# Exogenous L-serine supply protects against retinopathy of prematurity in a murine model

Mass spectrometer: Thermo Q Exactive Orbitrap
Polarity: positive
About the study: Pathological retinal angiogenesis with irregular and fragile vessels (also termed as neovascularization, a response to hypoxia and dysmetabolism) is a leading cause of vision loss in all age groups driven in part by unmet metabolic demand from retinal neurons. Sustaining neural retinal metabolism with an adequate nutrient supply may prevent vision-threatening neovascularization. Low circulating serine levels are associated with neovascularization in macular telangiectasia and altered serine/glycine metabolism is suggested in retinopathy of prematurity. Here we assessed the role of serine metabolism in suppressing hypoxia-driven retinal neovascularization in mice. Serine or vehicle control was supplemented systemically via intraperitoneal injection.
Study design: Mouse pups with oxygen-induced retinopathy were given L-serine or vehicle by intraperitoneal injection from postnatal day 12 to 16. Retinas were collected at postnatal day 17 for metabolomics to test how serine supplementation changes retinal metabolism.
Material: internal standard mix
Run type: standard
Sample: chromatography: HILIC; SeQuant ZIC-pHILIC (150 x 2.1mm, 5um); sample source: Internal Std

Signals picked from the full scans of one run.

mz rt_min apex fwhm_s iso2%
120.0808 25.43 6.0e3 44 -
103.9555 25.50 5.6e4 11 -
356.2900 25.50 6.1e3 22 -
184.0600 25.53 7.4e3 328 -
136.1119 25.55 6.3e3 34 -
123.0804 25.59 6.0e3 20 -
197.0079 25.64 6.7e3 129 -
84.4253 25.64 6.5e3 38 -
144.9502 25.69 1.8e4 18 -
74.0854 25.69 1.4e4 18 -
177.1270 25.69 6.5e3 51 -
103.9555 25.71 5.7e4 16 -
161.0957 25.71 7.5e3 380 -
231.0537 25.73 6.5e3 67 -
74.1085 25.78 1.4e4 38 -
184.1804 25.80 9.0e3 213 -
298.9673 25.80 6.1e3 11 -
166.0859 25.82 6.3e3 130 -
153.0907 25.82 5.9e3 104 -
236.9157 25.84 7.0e3 41 -
233.0625 25.84 6.1e3 78 -
203.0061 25.84 5.9e3 71 -
280.8989 25.87 6.1e3 30 -
235.1686 25.91 6.7e3 45 -
101.0600 25.91 6.2e3 47 -
103.9555 25.94 5.2e4 19 -
110.0602 25.94 6.1e3 138 -
97.0400 25.96 6.1e3 89 -
145.0136 25.98 1.6e4 46 -
137.1071 25.98 7.0e3 162 -
118.0320 25.98 6.0e3 53 -
130.0498 25.98 5.9e3 46 -
200.0733 26.03 6.1e3 19 -
121.0146 26.03 6.0e3 11 -
144.9507 26.05 1.6e4 25 -
74.0852 26.07 1.3e4 18 -
181.1178 26.07 6.9e3 409 -
130.9327 26.07 6.7e3 35 -
252.9112 26.07 6.5e3 57 -
87.0445 26.14 7.3e3 45 -
234.9098 26.14 6.4e3 19 -
222.9854 26.14 6.1e3 94 -
118.0320 26.16 6.4e3 86 -
213.1592 26.19 6.0e3 40 -
120.0808 26.21 6.6e3 184 -
156.1492 26.21 6.5e3 48 -
243.2061 26.21 6.1e3 43 -
121.0471 26.21 5.9e3 56 -
316.2839 26.23 6.8e3 44 -
138.0547 26.23 6.1e3 31 -
144.9500 26.25 1.6e4 67 -
74.0855 26.25 1.4e4 57 -
78.3368 26.25 6.4e3 127 -
226.0911 26.28 8.2e3 188 -
132.0474 26.30 7.3e3 167 -
147.9771 26.32 6.0e3 38 -
314.2682 26.32 6.0e3 27 -
145.0131 26.37 1.6e4 14 -
78.3369 26.37 6.2e3 17 -
288.2022 26.39 6.4e3 37 -
276.1071 26.39 6.1e3 27 -
142.0861 26.39 5.9e3 216 -
353.9354 26.44 6.1e3 25 -
145.0141 26.46 1.4e4 37 -
84.4252 26.50 7.3e3 77 -
144.9509 26.58 1.3e4 15 -
78.9848 26.58 6.5e3 90 -
154.1336 26.60 6.2e3 8 -
198.9913 26.67 6.1e3 19 -
235.1687 26.71 6.1e3 103 -
313.9119 26.73 6.2e3 36 -
74.1088 26.76 1.3e4 11 -
72.0450 26.76 6.3e3 18 -
75.0559 26.83 6.5e3 97 -
266.0740 26.83 6.4e3 134 -
74.0854 26.92 1.4e4 62 -
416.3725 26.92 6.3e3 125 -
164.9952 26.94 7.8e3 116 -
106.0865 26.96 2.7e4 6 -
244.1902 26.96 1.8e4 8 -
139.0500 26.96 1.3e4 16 -
212.1639 26.96 1.2e4 14 -
114.0551 26.96 9.0e3 40 -
107.0858 26.96 7.2e3 14 -
234.9097 26.96 6.3e3 55 -
164.1278 26.96 6.0e3 25 -
87.0446 26.99 7.4e3 101 -
298.9295 26.99 6.0e3 49 -
124.1120 27.03 5.9e3 11 -
153.0907 27.08 6.2e3 20 -
74.0858 27.12 9.7e3 14 -
78.3368 27.19 6.3e3 45 -
138.0912 27.26 6.0e3 47 -
115.0867 27.28 6.4e3 111 -
111.0807 27.30 6.4e3 40 -
140.1068 27.33 6.5e3 73 -
84.4237 27.35 6.2e3 34 -
74.1084 27.40 1.4e4 66 -
239.0672 27.40 6.1e3 62 -
154.1335 27.44 6.2e3 60 -
